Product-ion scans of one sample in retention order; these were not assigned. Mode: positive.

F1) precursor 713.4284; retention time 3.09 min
Product m/z | Int.
713.431 | 999
711.442 | 75
711.329 | 54
692.147 | 52
670.865 | 52
670.798 | 52
657.057 | 61
623.876 | 92
615.264 | 75
604.067 | 73
572.042 | 54
569.034 | 65
529.052 | 82
516.480 | 50
490.854 | 63
441.307 | 80
401.129 | 61
376.212 | 65
364.003 | 69
338.850 | 59
306.910 | 59
207.116 | 57

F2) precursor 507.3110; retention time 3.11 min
Product m/z | Int.
507.311 | 999
505.309 | 184
504.320 | 53
487.133 | 46
482.930 | 45
445.155 | 40
443.143 | 36
431.272 | 50
429.049 | 34
427.930 | 65
415.048 | 31
407.985 | 42
404.888 | 55
399.475 | 42
373.964 | 42
349.831 | 40
330.880 | 37
270.868 | 39
261.065 | 50
193.123 | 70
89.060 | 30
78.040 | 58

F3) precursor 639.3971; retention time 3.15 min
Product m/z | Int.
639.391 | 999
622.037 | 37
606.064 | 28
600.964 | 24
580.923 | 27
562.069 | 27
523.041 | 26
520.194 | 24
502.419 | 31
493.807 | 36
479.299 | 46
475.849 | 24
467.154 | 29
454.862 | 44
355.128 | 24
345.010 | 30
315.005 | 25
290.340 | 39
290.091 | 23
269.197 | 41
238.135 | 27
83.018 | 38

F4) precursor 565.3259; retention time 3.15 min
Product m/z | Int.
565.320 | 999
563.119 | 67
535.196 | 88
524.974 | 65
509.129 | 67
508.875 | 85
495.586 | 77
476.103 | 93
452.959 | 72
450.953 | 111
448.087 | 95
442.848 | 67
440.842 | 62
408.934 | 62
399.213 | 116
387.174 | 75
318.803 | 77
308.974 | 59
221.116 | 65
216.173 | 95
191.771 | 111
184.168 | 77

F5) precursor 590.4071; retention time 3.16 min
Product m/z | Int.
590.411 | 999
587.296 | 261
582.032 | 492
573.402 | 333
524.943 | 304
524.848 | 391
504.711 | 478
481.045 | 348
468.804 | 550
450.928 | 275
424.827 | 348
423.170 | 376
408.174 | 478
355.243 | 622
350.891 | 463
330.839 | 405
313.101 | 420
307.171 | 333
290.924 | 492
288.922 | 405
284.940 | 420
269.229 | 478

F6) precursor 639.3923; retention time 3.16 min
Product m/z | Int.
639.391 | 999
637.374 | 31
637.345 | 35
637.269 | 17
628.649 | 15
584.235 | 20
560.904 | 19
530.219 | 22
529.596 | 23
525.205 | 17
519.161 | 20
494.045 | 17
466.832 | 29
461.323 | 29
460.700 | 17
444.884 | 25
430.295 | 24
407.024 | 19
373.168 | 23
310.989 | 18
298.124 | 17
182.040 | 20

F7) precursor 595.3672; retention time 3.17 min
Product m/z | Int.
595.367 | 999
593.358 | 106
561.329 | 39
543.325 | 42
533.964 | 39
527.890 | 43
498.010 | 34
490.859 | 42
451.055 | 40
439.135 | 45
407.797 | 51
402.966 | 43
381.013 | 37
373.099 | 31
346.183 | 66
317.052 | 48
316.115 | 34
303.113 | 72
300.919 | 34
241.152 | 57
240.960 | 43
212.963 | 34

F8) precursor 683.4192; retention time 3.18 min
Product m/z | Int.
683.420 | 999
681.429 | 20
675.048 | 19
672.027 | 21
667.085 | 30
665.208 | 31
635.020 | 27
631.229 | 22
626.165 | 31
583.783 | 43
533.974 | 34
486.896 | 20
476.909 | 19
452.960 | 35
413.037 | 23
388.943 | 26
377.925 | 19
259.242 | 30
200.117 | 21
187.063 | 28
144.983 | 22
102.057 | 28

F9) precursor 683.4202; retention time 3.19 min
Product m/z | Int.
683.418 | 999
681.412 | 33
618.849 | 20
605.702 | 19
587.925 | 17
579.914 | 27
568.467 | 28
554.856 | 21
536.020 | 22
474.124 | 33
468.200 | 17
431.951 | 24
429.146 | 28
411.913 | 17
348.912 | 21
334.875 | 18
320.189 | 31
301.150 | 23
299.139 | 21
254.980 | 29
170.070 | 28
135.004 | 29

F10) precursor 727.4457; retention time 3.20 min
Product m/z | Int.
727.445 | 999
714.843 | 48
671.029 | 61
654.238 | 44
628.910 | 84
610.101 | 44
609.646 | 61
565.273 | 44
511.237 | 56
502.206 | 56
484.943 | 44
483.193 | 55
396.185 | 48
370.237 | 55
345.220 | 55
316.127 | 43
255.094 | 55
215.100 | 58
171.151 | 53
130.054 | 58
102.055 | 56
84.045 | 44

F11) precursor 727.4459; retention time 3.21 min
Product m/z | Int.
727.448 | 999
712.783 | 52
709.498 | 98
707.909 | 49
702.802 | 80
685.316 | 48
676.341 | 45
644.319 | 47
640.200 | 61
639.615 | 54
623.724 | 60
571.734 | 55
498.287 | 50
457.734 | 45
374.121 | 47
342.147 | 45
286.132 | 47
211.113 | 53
194.150 | 47
186.114 | 87
133.090 | 52
130.067 | 44

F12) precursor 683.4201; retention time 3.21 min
Product m/z | Int.
683.422 | 999
681.394 | 34
680.301 | 34
645.850 | 49
621.951 | 45
607.155 | 73
600.560 | 89
596.092 | 63
588.055 | 71
567.181 | 41
510.269 | 36
510.215 | 69
503.894 | 39
308.908 | 45
270.867 | 69
266.889 | 77
175.094 | 57

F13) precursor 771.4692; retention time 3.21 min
Product m/z | Int.
771.474 | 999
760.207 | 180
752.033 | 139
735.046 | 101
731.224 | 106
672.014 | 121
645.069 | 152
638.810 | 134
628.906 | 111
607.927 | 124
597.308 | 157
572.051 | 109
566.917 | 152
544.782 | 126
525.812 | 101
477.235 | 111
385.699 | 121
320.114 | 114
212.145 | 99
155.091 | 137
136.075 | 164
84.046 | 202

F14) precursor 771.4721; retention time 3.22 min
Product m/z | Int.
771.470 | 999
726.054 | 61
725.340 | 80
659.049 | 82
648.048 | 76
598.800 | 54
589.202 | 68
533.276 | 70
517.992 | 54
485.258 | 85
294.935 | 66
292.181 | 59
276.163 | 65
237.135 | 70
226.159 | 56
197.165 | 87
197.096 | 63
169.099 | 75
159.092 | 138
136.076 | 117
133.086 | 68
129.106 | 87

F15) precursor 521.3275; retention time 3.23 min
Product m/z | Int.
521.332 | 999
519.314 | 75
498.108 | 70
496.879 | 43
467.163 | 34
454.935 | 87
449.275 | 57
435.961 | 47
410.836 | 45
356.879 | 40
343.077 | 75
305.097 | 72
301.043 | 36
248.042 | 68
245.918 | 104

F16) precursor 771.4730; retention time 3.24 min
Product m/z | Int.
771.472 | 999
768.901 | 184
766.808 | 115
735.043 | 81
728.057 | 93
716.716 | 99
630.315 | 79
561.300 | 83
561.085 | 71
512.901 | 69
424.217 | 81
299.133 | 85
291.164 | 93
289.735 | 95
247.140 | 75
241.169 | 75
223.102 | 83
191.116 | 87
155.082 | 79
129.101 | 131
120.080 | 157
115.088 | 89

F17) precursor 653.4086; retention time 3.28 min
Product m/z | Int.
653.410 | 999
650.292 | 29
595.186 | 61
593.882 | 42
579.911 | 28
579.689 | 31
566.942 | 50
537.964 | 40
519.319 | 36
460.148 | 37
458.165 | 37
437.883 | 22
366.731 | 40
316.152 | 26
303.176 | 42
298.869 | 43
184.086 | 49
152.070 | 54

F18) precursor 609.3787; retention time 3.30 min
Product m/z | Int.
609.376 | 999
607.367 | 114
607.245 | 29
564.084 | 43
551.898 | 37
489.097 | 37
484.251 | 34
475.058 | 40
445.271 | 37
433.303 | 53
417.115 | 37
405.113 | 64
397.071 | 81
388.811 | 40
323.899 | 64
318.941 | 40
305.186 | 46
286.907 | 49
270.884 | 41
182.105 | 27
144.076 | 46
132.992 | 55

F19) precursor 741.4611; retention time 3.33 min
Product m/z | Int.
741.458 | 999
739.348 | 31
735.362 | 32
692.934 | 39
682.401 | 28
678.784 | 37
668.756 | 45
644.340 | 27
628.048 | 28
585.751 | 28
495.316 | 35
479.770 | 35
479.061 | 36
466.786 | 42
453.260 | 29
367.201 | 30
348.861 | 33
344.862 | 38
323.962 | 31
248.113 | 38
159.096 | 30
80.948 | 49

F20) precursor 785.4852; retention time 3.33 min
Product m/z | Int.
785.486 | 999
769.140 | 112
764.423 | 76
720.714 | 49
643.999 | 77
621.207 | 45
616.852 | 55
482.225 | 54
336.159 | 48
311.174 | 45
280.243 | 61
232.106 | 48
226.949 | 68
212.099 | 70
173.127 | 46
160.094 | 55
159.094 | 60
130.056 | 49
130.041 | 51
126.071 | 49
106.020 | 57
86.097 | 94

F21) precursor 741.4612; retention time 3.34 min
Product m/z | Int.
741.463 | 999
739.451 | 101
737.732 | 91
686.708 | 55
667.209 | 86
666.907 | 70
664.855 | 46
653.890 | 43
641.079 | 45
590.042 | 59
572.017 | 80
546.860 | 43
532.801 | 59
529.973 | 53
438.899 | 40
364.963 | 52
338.182 | 53
288.133 | 45
281.131 | 39
273.104 | 42
223.103 | 46
134.094 | 65

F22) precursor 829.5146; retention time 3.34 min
Product m/z | Int.
829.511 | 999
800.226 | 114
789.931 | 96
752.884 | 78
743.248 | 78
718.919 | 94
708.774 | 86
673.854 | 81
644.328 | 190
644.045 | 109
599.163 | 96
585.301 | 78
486.236 | 81
481.204 | 78
475.745 | 91
462.234 | 81
373.211 | 83
343.217 | 255
334.160 | 119
158.909 | 101
132.985 | 89
129.099 | 121

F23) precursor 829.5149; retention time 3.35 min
Product m/z | Int.
829.508 | 999
826.414 | 67
769.988 | 93
758.659 | 63
739.785 | 88
730.401 | 62
702.661 | 65
678.379 | 67
569.159 | 58
511.755 | 55
427.292 | 134
371.183 | 56
358.216 | 55
343.206 | 159
329.174 | 67
284.124 | 92
258.936 | 55
192.137 | 79
187.146 | 55
177.117 | 62
130.066 | 60
86.094 | 77

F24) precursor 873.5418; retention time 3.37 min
Product m/z | Int.
873.539 | 999
869.953 | 114
849.823 | 133
840.210 | 126
838.893 | 166
829.022 | 69
823.689 | 74
774.930 | 83
766.771 | 78
734.167 | 76
657.257 | 107
641.331 | 133
630.275 | 78
609.286 | 95
386.147 | 71
345.138 | 66
343.174 | 71
256.124 | 93
199.108 | 140
191.943 | 90
166.047 | 76
129.103 | 71

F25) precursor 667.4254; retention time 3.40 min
Product m/z | Int.
667.420 | 999
644.650 | 138
642.787 | 57
641.438 | 57
605.896 | 79
600.925 | 66
574.031 | 54
559.796 | 66
549.214 | 57
548.851 | 63
492.287 | 63
489.322 | 68
462.864 | 66
461.186 | 72
424.886 | 57
417.774 | 55
352.177 | 57
351.111 | 55
330.898 | 59
326.025 | 63
304.927 | 86
228.114 | 68

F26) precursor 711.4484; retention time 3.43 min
Product m/z | Int.
711.449 | 999
709.253 | 20
693.976 | 19
692.911 | 21
668.331 | 21
648.838 | 38
633.161 | 29
588.095 | 28
582.503 | 22
528.853 | 24
524.137 | 20
489.798 | 24
384.139 | 21
375.110 | 27
353.235 | 21
328.814 | 22
254.825 | 29
242.106 | 24
217.026 | 26
170.060 | 29
161.117 | 27
90.978 | 38

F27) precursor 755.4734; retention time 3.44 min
Product m/z | Int.
755.476 | 999
708.813 | 24
696.344 | 34
693.934 | 22
685.431 | 25
682.312 | 57
676.274 | 23
665.297 | 22
649.819 | 23
640.966 | 22
565.816 | 21
518.233 | 23
487.899 | 25
439.759 | 24
360.887 | 25
354.693 | 25
348.185 | 20
316.795 | 20
281.171 | 20
191.122 | 24
175.152 | 40
129.105 | 30

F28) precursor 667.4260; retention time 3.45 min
Product m/z | Int.
667.425 | 999
664.295 | 51
655.331 | 38
622.020 | 63
603.387 | 31
597.093 | 31
568.681 | 38
551.074 | 29
522.812 | 48
512.211 | 36
494.306 | 56
477.219 | 28
477.046 | 28
470.260 | 34
420.987 | 31
366.893 | 38
285.961 | 37
254.894 | 36
185.166 | 35
151.076 | 35
120.082 | 34
110.073 | 34

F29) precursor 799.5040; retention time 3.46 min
Product m/z | Int.
799.503 | 999
796.543 | 37
760.391 | 46
749.982 | 32
739.165 | 41
701.032 | 33
695.049 | 35
666.812 | 41
657.806 | 33
624.230 | 37
622.805 | 32
621.046 | 37
594.153 | 45
585.950 | 34
528.714 | 32
448.415 | 44
376.812 | 35
301.212 | 38
293.221 | 40
271.206 | 35
213.007 | 32
164.919 | 41

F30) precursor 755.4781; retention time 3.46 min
Product m/z | Int.
755.480 | 999
753.456 | 34
752.263 | 26
750.964 | 41
722.297 | 30
713.203 | 48
708.311 | 31
707.883 | 29
704.591 | 35
693.302 | 38
686.967 | 36
648.327 | 34
566.741 | 30
451.900 | 32
434.750 | 30
431.159 | 28
423.931 | 29
421.948 | 28
362.921 | 34
185.131 | 29
145.059 | 30
83.018 | 26

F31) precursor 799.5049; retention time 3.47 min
Product m/z | Int.
799.501 | 999
797.437 | 26
796.942 | 73
711.879 | 36
705.713 | 25
685.388 | 30
619.836 | 38
606.789 | 43
575.606 | 36
559.517 | 36
487.336 | 25
485.258 | 37
454.884 | 27
438.272 | 32
405.130 | 36
379.047 | 25
376.994 | 49
360.814 | 31
347.091 | 30
307.213 | 30
291.010 | 27
158.965 | 30

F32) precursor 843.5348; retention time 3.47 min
Product m/z | Int.
843.529 | 999
841.487 | 59
813.586 | 71
723.772 | 77
706.038 | 69
651.343 | 71
581.961 | 77
581.233 | 75
554.984 | 71
501.029 | 90
470.909 | 67
462.763 | 77
327.156 | 61
301.198 | 73
288.123 | 57
242.931 | 71
236.944 | 71
194.880 | 94
171.089 | 84
147.104 | 80
120.077 | 67
102.056 | 67

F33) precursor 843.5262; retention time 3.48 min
Product m/z | Int.
843.527 | 999
838.228 | 145
833.996 | 67
778.837 | 67
727.853 | 85
685.326 | 83
628.914 | 77
608.306 | 98
575.070 | 116
556.925 | 90
541.948 | 134
520.189 | 70
518.709 | 101
449.278 | 106
434.931 | 67
412.970 | 67
316.928 | 108
305.128 | 67
286.134 | 98
285.063 | 95
272.223 | 98
254.197 | 70

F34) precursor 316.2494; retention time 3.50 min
Product m/z | Int.
316.251 | 999
303.947 | 65
297.154 | 46
291.119 | 47
273.127 | 47
257.181 | 98
252.927 | 35
227.125 | 42
224.126 | 40
223.043 | 52
208.120 | 26
201.056 | 217
188.074 | 32
174.096 | 54
162.058 | 26
155.141 | 58
149.070 | 44
139.076 | 35
136.950 | 44
131.958 | 35
103.908 | 37
85.029 | 155

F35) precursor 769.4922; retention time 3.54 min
Product m/z | Int.
769.495 | 999
744.985 | 217
721.354 | 189
702.539 | 130
689.175 | 93
660.015 | 99
657.120 | 102
557.064 | 99
553.025 | 90
543.977 | 79
509.299 | 116
483.092 | 82
473.042 | 110
462.879 | 93
363.172 | 96
299.093 | 96
240.903 | 93
233.121 | 85
229.088 | 96
206.944 | 107
195.078 | 96
170.057 | 133

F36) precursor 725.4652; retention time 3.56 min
Product m/z | Int.
725.461 | 999
723.053 | 68
700.294 | 103
696.627 | 89
694.921 | 71
645.740 | 59
627.134 | 78
620.498 | 134
599.302 | 69
568.718 | 61
542.723 | 61
456.840 | 64
398.831 | 66
371.195 | 61
273.119 | 61
245.082 | 61
195.079 | 64
159.096 | 94
129.104 | 57
120.078 | 98
110.075 | 75
84.045 | 135

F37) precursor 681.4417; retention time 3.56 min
Product m/z | Int.
681.437 | 999
563.271 | 113
555.262 | 95
515.001 | 91
475.556 | 72
429.165 | 193
381.889 | 72
361.134 | 76
347.186 | 67
316.116 | 69
300.878 | 87
300.146 | 89
300.099 | 67
299.137 | 121
281.057 | 91
276.173 | 65
213.087 | 95
211.088 | 74
159.092 | 82
130.107 | 113
129.104 | 63
83.010 | 67

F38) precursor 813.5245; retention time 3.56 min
Product m/z | Int.
813.526 | 999
788.782 | 93
787.126 | 146
785.694 | 129
777.088 | 123
752.800 | 114
736.181 | 123
698.131 | 170
682.023 | 87
652.304 | 100
605.678 | 83
601.782 | 97
509.318 | 104
454.992 | 87
401.230 | 93
276.183 | 79
233.126 | 78
196.108 | 78
159.094 | 320
129.100 | 134
120.082 | 100
86.097 | 100

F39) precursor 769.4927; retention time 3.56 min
Product m/z | Int.
769.492 | 999
767.310 | 99
757.415 | 88
754.358 | 69
694.390 | 47
685.881 | 44
647.340 | 45
611.785 | 45
550.618 | 44
527.270 | 69
484.461 | 50
480.264 | 48
410.221 | 44
398.852 | 47
297.198 | 49
257.050 | 44
168.064 | 44
159.091 | 84
129.105 | 69
120.081 | 121
84.081 | 62
84.043 | 60

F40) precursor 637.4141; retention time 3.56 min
Product m/z | Int.
637.416 | 999
635.359 | 60
617.299 | 114
569.135 | 68
550.057 | 68
539.092 | 65
486.027 | 49
485.822 | 62
444.219 | 73
431.050 | 76
373.230 | 54
362.894 | 79
316.100 | 65
299.138 | 60
286.965 | 57
271.203 | 79
219.131 | 62
208.946 | 68
205.915 | 60
199.053 | 65
133.087 | 117
83.020 | 76

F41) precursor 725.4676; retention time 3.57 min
Product m/z | Int.
725.462 | 999
721.547 | 62
688.394 | 36
681.093 | 40
651.517 | 57
650.333 | 52
632.871 | 37
567.111 | 41
550.941 | 36
517.315 | 41
502.931 | 50
501.250 | 38
405.968 | 52
398.283 | 39
280.876 | 45
270.983 | 38
233.169 | 47
213.935 | 47
193.096 | 39
185.073 | 65
147.055 | 37
86.096 | 99

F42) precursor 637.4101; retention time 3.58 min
Product m/z | Int.
637.405 | 999
635.349 | 77
546.839 | 55
538.154 | 57
527.193 | 75
472.829 | 51
462.837 | 59
461.915 | 57
433.023 | 65
423.154 | 47
411.084 | 53
409.943 | 61
401.863 | 61
354.127 | 85
326.922 | 63
325.165 | 67
297.114 | 51
254.947 | 116
233.105 | 51
219.132 | 63
216.924 | 59
156.107 | 65

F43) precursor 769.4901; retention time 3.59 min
Product m/z | Int.
769.487 | 999
767.508 | 43
766.881 | 41
766.725 | 51
766.506 | 45
752.565 | 67
737.396 | 41
729.900 | 38
721.710 | 38
717.591 | 69
640.084 | 42
579.683 | 37
461.289 | 49
403.178 | 38
388.183 | 39
319.166 | 37
274.221 | 39
239.151 | 37
214.987 | 38
173.138 | 51
159.096 | 38
110.075 | 47

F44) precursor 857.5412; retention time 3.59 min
Product m/z | Int.
857.542 | 999
855.519 | 69
848.427 | 114
848.053 | 148
823.675 | 112
799.475 | 88
787.595 | 99
787.435 | 77
782.222 | 101
767.614 | 80
759.639 | 90
749.651 | 67
738.973 | 109
737.144 | 137
570.967 | 103
442.701 | 86
398.212 | 79
347.178 | 82
243.128 | 69
175.084 | 67
129.106 | 82
110.071 | 69

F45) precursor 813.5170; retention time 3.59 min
Product m/z | Int.
813.513 | 999
807.934 | 79
807.502 | 63
801.399 | 57
796.806 | 54
792.717 | 76
745.292 | 39
743.557 | 48
683.878 | 39
646.843 | 43
615.321 | 53
573.337 | 64
526.944 | 56
502.224 | 39
363.164 | 57
303.682 | 53
229.118 | 41
209.140 | 39
209.101 | 39
129.103 | 39
120.061 | 42
78.927 | 38

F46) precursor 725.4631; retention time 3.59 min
Product m/z | Int.
725.466 | 999
717.242 | 29
713.734 | 42
677.171 | 32
647.009 | 26
628.149 | 40
619.762 | 29
586.772 | 26
536.279 | 33
520.073 | 28
498.275 | 44
490.898 | 30
488.309 | 35
482.914 | 26
473.026 | 28
409.014 | 58
330.918 | 28
289.144 | 31
253.042 | 35
217.102 | 32
130.096 | 28
80.950 | 26

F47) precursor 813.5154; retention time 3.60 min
Product m/z | Int.
813.516 | 999
811.493 | 64
803.364 | 140
790.386 | 143
787.418 | 59
771.552 | 127
743.643 | 106
726.908 | 61
720.394 | 61
694.766 | 84
670.360 | 108
608.771 | 61
574.054 | 81
567.984 | 74
489.261 | 57
476.211 | 78
390.195 | 64
200.852 | 62
184.076 | 66
168.073 | 71
132.987 | 59
126.055 | 57

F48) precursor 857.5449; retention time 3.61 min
Product m/z | Int.
857.542 | 999
855.298 | 177
849.017 | 111
842.915 | 116
807.392 | 140
801.997 | 92
796.727 | 90
687.388 | 95
625.185 | 97
573.978 | 90
556.314 | 116
511.289 | 90
475.579 | 134
466.318 | 121
307.224 | 116
277.915 | 87
169.043 | 92
139.065 | 92
135.005 | 103
130.107 | 87
120.082 | 177
87.110 | 95

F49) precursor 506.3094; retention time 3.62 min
Product m/z | Int.
506.302 | 999
503.793 | 136
445.200 | 110
408.862 | 101
339.018 | 98
332.190 | 104
314.121 | 95
303.199 | 101
293.198 | 133
290.009 | 95
285.188 | 151
267.182 | 104
250.184 | 95
243.141 | 104
215.104 | 95
164.938 | 119
162.120 | 104
147.101 | 104
132.070 | 95
107.964 | 107
105.033 | 101
89.060 | 219

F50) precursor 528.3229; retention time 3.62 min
Product m/z | Int.
528.320 | 999
510.879 | 117
491.793 | 117
486.204 | 117
470.936 | 152
462.803 | 136
445.151 | 107
432.220 | 107
410.817 | 130
395.266 | 110
366.793 | 104
353.175 | 295
323.213 | 123
322.995 | 162
307.172 | 104
301.004 | 120
260.963 | 159
260.124 | 130
232.839 | 114
195.955 | 143
147.103 | 198
80.950 | 130

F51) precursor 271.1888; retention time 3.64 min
Product m/z | Int.
271.190 | 999
252.201 | 23
247.092 | 28
237.189 | 36
229.971 | 18
228.883 | 42
219.024 | 25
195.139 | 28
185.106 | 16
163.008 | 44
155.108 | 20
154.939 | 36
146.937 | 35
139.009 | 37
135.122 | 29
94.072 | 30
79.053 | 23

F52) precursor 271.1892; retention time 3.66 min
Product m/z | Int.
271.190 | 999
256.263 | 142
253.187 | 46
188.159 | 51
173.008 | 49
106.090 | 45

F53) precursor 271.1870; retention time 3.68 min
Product m/z | Int.
271.189 | 999
256.265 | 319
255.800 | 135
254.180 | 103
246.973 | 92
206.948 | 189

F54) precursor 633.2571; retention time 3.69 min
Product m/z | Int.
633.257 | 999
631.106 | 50
601.856 | 50
601.367 | 78
579.145 | 53
571.241 | 48
547.001 | 59
529.005 | 50
481.026 | 56
470.996 | 57
427.145 | 79
300.137 | 151
299.138 | 698
296.002 | 62
268.115 | 51
256.901 | 50
255.109 | 87
239.077 | 47
230.108 | 73
221.167 | 48
219.138 | 91
147.028 | 65

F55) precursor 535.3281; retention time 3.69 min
Product m/z | Int.
533.329 | 771
532.812 | 500
532.341 | 528
514.291 | 485
495.305 | 428
485.346 | 685
479.222 | 457
475.203 | 585
471.174 | 556
468.180 | 999
466.991 | 528
405.201 | 514
376.781 | 428
375.200 | 528
324.848 | 428
293.199 | 471
242.887 | 457
213.971 | 542
209.137 | 457
172.117 | 514
170.976 | 756
165.100 | 485

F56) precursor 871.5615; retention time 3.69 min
Product m/z | Int.
871.565 | 999
860.659 | 221
860.497 | 225
856.040 | 197
855.063 | 169
847.810 | 221
824.951 | 162
820.163 | 162
817.201 | 118
813.820 | 249
788.712 | 156
741.856 | 138
645.740 | 114
626.434 | 118
494.980 | 128
454.759 | 142
325.200 | 114
287.110 | 128
284.853 | 118
191.080 | 114
173.131 | 111
120.082 | 111

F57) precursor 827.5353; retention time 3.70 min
Product m/z | Int.
827.534 | 999
826.023 | 135
825.480 | 71
804.549 | 139
789.347 | 81
718.501 | 68
713.760 | 92
700.753 | 75
687.362 | 79
638.043 | 71
620.095 | 79
601.976 | 86
526.458 | 73
399.194 | 71
392.740 | 81
389.743 | 71
354.881 | 83
243.131 | 73
201.993 | 64
191.129 | 75
129.101 | 71
121.036 | 77

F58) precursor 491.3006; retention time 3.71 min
Product m/z | Int.
491.298 | 999
484.815 | 101
471.927 | 108
462.794 | 131
459.196 | 91
458.100 | 91
448.864 | 111
422.924 | 127
333.204 | 91
296.924 | 121
288.913 | 114
287.866 | 95
280.927 | 114
263.187 | 95
213.972 | 140
210.199 | 108
185.118 | 121
184.950 | 91
176.117 | 104
136.922 | 91
133.087 | 189
129.095 | 153

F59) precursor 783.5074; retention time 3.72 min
Product m/z | Int.
783.502 | 999
780.707 | 41
713.367 | 39
702.272 | 45
696.971 | 45
685.168 | 63
651.781 | 57
636.968 | 88
616.234 | 39
614.753 | 41
612.097 | 53
545.805 | 57
466.282 | 52
439.122 | 39
336.985 | 48
247.132 | 37
237.108 | 41
227.196 | 47
207.105 | 40
129.098 | 47
101.057 | 65
98.063 | 60

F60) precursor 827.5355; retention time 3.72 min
Product m/z | Int.
827.529 | 999
823.565 | 52
815.620 | 104
804.045 | 70
783.963 | 39
766.909 | 91
746.384 | 31
742.643 | 47
732.055 | 32
709.468 | 30
645.148 | 44
574.222 | 30
538.176 | 40
515.763 | 31
495.092 | 30
477.027 | 29
454.289 | 38
442.746 | 44
386.195 | 34
371.204 | 34
300.158 | 53
291.157 | 29

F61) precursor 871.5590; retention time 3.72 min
Product m/z | Int.
871.562 | 999
822.936 | 50
799.115 | 116
786.135 | 46
777.409 | 60
777.080 | 75
740.785 | 50
655.301 | 43
637.948 | 52
604.266 | 69
600.207 | 50
510.247 | 47
457.182 | 55
452.895 | 47
416.208 | 41
346.012 | 49
286.099 | 49
245.137 | 47
241.081 | 61
233.128 | 54
129.070 | 50
99.088 | 55

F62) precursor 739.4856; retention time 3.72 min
Product m/z | Int.
739.483 | 999
737.820 | 50
705.410 | 70
655.955 | 54
640.415 | 54
635.840 | 72
628.139 | 52
620.927 | 60
619.413 | 54
614.942 | 50
593.196 | 64
574.969 | 62
566.238 | 52
548.973 | 68
544.593 | 89
535.326 | 79
520.254 | 46
498.203 | 44
429.706 | 70
294.135 | 79
200.898 | 50
103.054 | 64

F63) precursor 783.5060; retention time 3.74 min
Product m/z | Int.
783.504 | 999
719.868 | 111
677.708 | 47
666.072 | 59
628.833 | 82
606.172 | 57
591.713 | 62
583.156 | 52
479.305 | 54
464.229 | 89
456.257 | 84
424.965 | 82
392.949 | 92
294.036 | 57
275.280 | 69
237.155 | 69
167.075 | 84
164.082 | 111
148.075 | 96
130.064 | 94
120.078 | 54
103.077 | 124

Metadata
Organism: Homo sapiens
MS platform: maXis
Dataset: DrugMetabolism
